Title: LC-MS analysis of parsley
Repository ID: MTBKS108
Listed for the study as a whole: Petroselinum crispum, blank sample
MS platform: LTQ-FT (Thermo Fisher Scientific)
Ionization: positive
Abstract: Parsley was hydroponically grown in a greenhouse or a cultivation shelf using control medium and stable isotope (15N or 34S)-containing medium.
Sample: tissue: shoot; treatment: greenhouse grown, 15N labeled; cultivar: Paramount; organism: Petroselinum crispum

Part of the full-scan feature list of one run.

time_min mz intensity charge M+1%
47.14 480.4851 2.5e4 - -
47.17 535.1089 1.1e5 1 27
47.17 526.2334 3.8e4 - -
47.17 650.0508 3.8e4 - -
47.17 639.2604 3.3e4 1 42
47.17 613.9376 3.2e4 - -
47.17 480.4763 2.7e4 - -
47.17 552.5452 2.5e4 - -
47.20 492.2447 5.3e4 1 25
47.20 417.1656 4.0e4 1 28
47.20 183.0862 3.0e4 - -
47.23 510.2551 9.4e4 1 24
47.23 1245.3174 3.9e4 1 56
47.26 581.6056 3.4e4 - -
47.26 526.2164 3.0e4 - -
47.26 1051.2597 2.7e4 1 44
47.26 477.1398 2.6e4 1 22
47.26 783.1998 2.4e4 - -
47.26 690.6563 2.3e4 - -
47.29 736.7015 2.4e4 - -
47.33 476.2495 6.7e4 1 26
47.33 1215.3069 3.0e4 1 84
47.36 436.2181 8.3e4 1 18
47.36 651.1147 3.6e4 1 47
47.36 183.0864 3.0e4 - -
47.40 667.2553 4.7e4 1 34
47.40 845.4397 3.6e4 - -
47.50 479.1189 6.2e4 1 31
47.50 593.2814 3.9e4 1 29
47.50 1059.3004 2.4e4 1 50
47.53 525.3639 6.6e4 1 31
47.53 451.0874 6.1e4 1 26
47.53 550.3226 2.6e4 1 21
47.53 459.1500 2.5e4 - -
47.56 697.1621 5.3e4 1 34
47.56 468.1141 2.7e4 - -
47.59 425.2352 1.0e5 1 25
47.59 997.3205 4.4e4 1 44
47.59 823.2668 3.3e4 1 49
47.59 377.1493 2.7e4 - -
